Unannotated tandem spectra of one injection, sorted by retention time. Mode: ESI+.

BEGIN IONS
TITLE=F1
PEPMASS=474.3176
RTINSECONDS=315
133.082 2
471.366 100
472.370 42
474.316 87
END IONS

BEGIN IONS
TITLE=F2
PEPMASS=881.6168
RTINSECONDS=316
877.665 1
881.617 100
END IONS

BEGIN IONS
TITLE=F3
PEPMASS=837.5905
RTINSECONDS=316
837.590 100
END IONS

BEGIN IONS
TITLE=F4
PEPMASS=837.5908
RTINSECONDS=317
833.638 1
837.590 100
END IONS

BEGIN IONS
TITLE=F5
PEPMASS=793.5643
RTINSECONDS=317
793.564 100
END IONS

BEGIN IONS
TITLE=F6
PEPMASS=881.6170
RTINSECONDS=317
877.666 1
881.617 100
END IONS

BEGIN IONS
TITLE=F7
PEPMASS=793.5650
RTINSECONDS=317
793.565 100
END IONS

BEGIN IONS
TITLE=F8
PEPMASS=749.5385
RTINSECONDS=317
749.539 100
END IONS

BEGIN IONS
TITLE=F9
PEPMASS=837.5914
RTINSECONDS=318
837.591 100
END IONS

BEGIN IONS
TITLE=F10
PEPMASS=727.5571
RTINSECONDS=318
87.038 7
89.054 47
103.071 22
111.113 5
121.084 6
133.083 100
145.085 5
147.099 34
151.094 9
161.115 7
175.092 5
177.111 51
191.127 38
195.122 13
209.140 14
221.140 10
235.154 14
239.151 13
241.254 5
253.163 15
283.177 6
285.279 9
297.191 18
311.203 5
327.201 8
341.217 13
342.221 5
343.328 7
367.224 6
385.248 5
387.345 6
431.383 7
475.397 7
519.426 10
563.451 5
727.560 42
END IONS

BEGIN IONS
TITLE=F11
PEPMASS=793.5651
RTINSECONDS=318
789.615 1
793.565 100
END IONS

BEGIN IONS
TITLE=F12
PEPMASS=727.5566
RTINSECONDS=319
87.039 7
89.055 51
103.071 26
111.113 6
133.083 100
134.086 9
147.098 26
175.095 5
177.110 57
178.115 6
191.126 20
195.120 5
209.139 7
221.137 14
235.154 14
239.147 11
253.167 8
265.163 5
279.184 10
283.175 10
285.280 16
297.190 12
298.198 5
323.210 5
327.201 23
341.222 14
343.319 11
367.235 10
385.246 10
386.244 5
387.347 9
431.374 6
475.399 8
519.427 9
563.462 5
727.558 55
END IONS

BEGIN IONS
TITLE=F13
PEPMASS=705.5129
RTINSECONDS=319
705.513 100
END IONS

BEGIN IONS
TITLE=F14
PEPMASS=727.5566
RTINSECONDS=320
87.040 6
89.056 57
90.058 6
103.072 26
121.081 7
125.130 9
131.069 6
133.083 100
134.085 10
147.099 15
161.113 9
177.110 51
178.117 6
191.125 12
221.136 16
239.148 10
265.165 10
283.175 32
285.280 23
299.297 7
309.191 8
323.204 10
327.201 42
328.206 10
341.215 18
343.323 22
367.235 16
371.230 7
385.244 29
387.344 9
429.270 26
430.275 7
607.482 13
661.485 6
724.476 6
727.556 65
END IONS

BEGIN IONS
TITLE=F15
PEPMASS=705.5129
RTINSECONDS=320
705.513 100
END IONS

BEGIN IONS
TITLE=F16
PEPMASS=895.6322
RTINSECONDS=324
551.316 1
891.684 1
893.680 1
895.632 100
END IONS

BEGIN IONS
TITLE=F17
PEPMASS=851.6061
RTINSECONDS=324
395.275 1
481.325 1
847.648 1
848.665 1
849.581 1
851.606 100
END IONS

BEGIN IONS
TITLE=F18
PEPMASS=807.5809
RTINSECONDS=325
803.622 1
805.526 1
807.580 100
END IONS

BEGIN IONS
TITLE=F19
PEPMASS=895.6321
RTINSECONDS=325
807.578 1
891.576 1
891.668 1
892.483 1
892.564 1
893.445 1
893.535 1
893.606 2
895.631 100
END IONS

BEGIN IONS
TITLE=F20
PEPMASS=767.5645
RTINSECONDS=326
395.278 18
396.283 3
763.553 88
764.558 100
764.998 4
765.557 35
END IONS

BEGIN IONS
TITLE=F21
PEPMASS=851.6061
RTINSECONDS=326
89.056 1
466.350 1
847.660 1
849.571 1
851.606 100
END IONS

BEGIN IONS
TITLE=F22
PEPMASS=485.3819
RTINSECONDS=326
483.366 46
485.382 100
END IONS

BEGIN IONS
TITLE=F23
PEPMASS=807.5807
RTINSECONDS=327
803.622 1
807.580 100
END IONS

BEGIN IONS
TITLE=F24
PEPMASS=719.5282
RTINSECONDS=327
717.459 1
719.528 100
END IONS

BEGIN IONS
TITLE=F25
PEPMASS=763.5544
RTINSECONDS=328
763.554 100
END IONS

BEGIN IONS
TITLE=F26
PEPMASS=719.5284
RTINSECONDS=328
717.474 1
719.528 100
END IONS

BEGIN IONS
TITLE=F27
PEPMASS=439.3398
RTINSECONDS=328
163.145 1
175.141 1
177.163 1
215.088 2
245.227 1
405.353 2
406.354 1
423.361 2
437.307 1
437.341 1
439.339 100
END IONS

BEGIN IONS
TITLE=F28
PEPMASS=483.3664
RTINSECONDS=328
89.052 1
147.109 1
148.099 1
259.118 3
287.198 1
329.244 1
364.245 1
480.821 1
481.345 2
481.398 1
481.826 1
483.365 100
END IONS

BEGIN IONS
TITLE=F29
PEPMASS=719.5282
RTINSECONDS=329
719.528 100
END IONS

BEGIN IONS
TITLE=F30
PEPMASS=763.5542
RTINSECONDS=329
761.484 1
761.536 1
763.554 100
END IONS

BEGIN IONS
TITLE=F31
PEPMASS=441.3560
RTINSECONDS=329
121.096 1
203.182 1
215.085 1
405.353 1
423.361 1
439.341 20
441.356 100
END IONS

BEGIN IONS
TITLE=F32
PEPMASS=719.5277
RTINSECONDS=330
719.528 100
END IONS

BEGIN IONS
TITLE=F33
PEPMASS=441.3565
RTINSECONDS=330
175.144 1
201.164 1
205.157 1
205.196 1
215.089 1
235.168 1
405.351 2
406.350 1
423.364 4
424.366 1
439.340 28
441.356 100
END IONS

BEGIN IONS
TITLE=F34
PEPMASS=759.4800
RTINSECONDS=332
81.025 1
89.053 1
117.087 1
133.081 2
177.106 2
188.102 2
206.145 1
217.180 1
232.139 2
233.176 1
236.171 2
309.193 1
309.274 1
311.296 9
312.296 3
337.103 2
445.229 1
677.484 17
678.489 3
679.487 2
699.149 1
714.477 1
720.471 1
748.979 1
755.567 3
756.481 2
757.001 5
757.521 5
757.722 3
759.479 100
END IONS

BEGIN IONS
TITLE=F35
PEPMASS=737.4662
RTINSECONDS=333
89.055 2
133.083 6
177.108 2
311.292 9
337.110 2
615.438 2
616.444 2
655.500 2
733.523 3
734.529 2
734.984 6
735.236 2
735.394 87
735.490 11
735.702 2
737.465 100
END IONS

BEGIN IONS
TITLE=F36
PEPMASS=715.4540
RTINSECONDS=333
89.055 2
133.085 2
175.132 1
177.111 1
178.111 2
227.088 1
254.142 1
311.295 9
312.297 3
313.303 1
573.861 1
633.456 4
634.453 2
705.472 1
711.477 1
712.420 1
712.531 1
712.977 5
713.115 1
713.455 6
713.565 1
713.703 4
713.940 2
715.452 100
END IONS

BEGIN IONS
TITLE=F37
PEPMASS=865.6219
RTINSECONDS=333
89.057 1
133.083 5
265.289 1
309.280 4
310.276 1
311.292 1
337.101 1
376.745 1
401.342 1
435.352 1
441.227 2
473.179 1
479.340 1
519.275 2
549.382 1
589.478 1
731.504 1
747.509 1
765.539 1
766.530 3
767.528 1
767.566 1
768.547 1
781.487 2
809.016 1
833.466 1
854.223 1
859.087 1
861.595 1
861.668 1
862.075 1
862.559 2
862.602 1
863.576 11
865.622 100
END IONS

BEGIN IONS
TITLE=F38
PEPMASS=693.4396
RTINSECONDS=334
89.058 1
101.091 1
117.088 1
133.082 2
159.135 1
166.086 1
175.131 1
177.118 1
217.178 1
221.131 1
243.148 1
309.276 1
310.282 1
311.294 8
312.300 2
365.128 1
365.260 1
682.453 1
682.963 1
689.493 1
690.185 1
690.441 1
690.490 1
690.694 1
690.960 4
691.273 1
691.367 5
691.432 6
691.680 5
691.937 3
693.440 100
END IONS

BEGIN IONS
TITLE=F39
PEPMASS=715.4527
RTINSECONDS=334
87.040 1
89.057 2
117.087 3
133.082 3
144.073 3
159.137 1
177.112 4
177.153 1
188.102 3
275.217 1
311.297 8
312.297 3
337.112 1
633.452 2
711.521 2
712.402 2
712.454 1
712.527 4
712.974 8
713.463 7
713.694 6
715.453 100
END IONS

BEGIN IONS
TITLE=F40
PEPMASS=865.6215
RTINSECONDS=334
124.078 1
173.068 1
222.142 1
243.151 1
265.163 1
309.251 1
309.278 4
310.276 1
335.295 1
339.294 1
340.300 1
347.209 1
351.243 1
353.214 1
365.138 2
433.403 1
441.364 1
442.371 1
513.294 1
686.363 1
690.887 1
747.519 2
765.532 3
766.513 1
806.040 1
822.447 1
837.606 1
861.560 3
862.173 1
862.519 2
862.595 1
862.683 2
863.201 1
863.501 1
863.572 9
865.621 100
END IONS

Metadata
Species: Homo sapiens
Mass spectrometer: maXis
Clinical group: healthy
Material: skin
Study: DrugMetabolism
Repository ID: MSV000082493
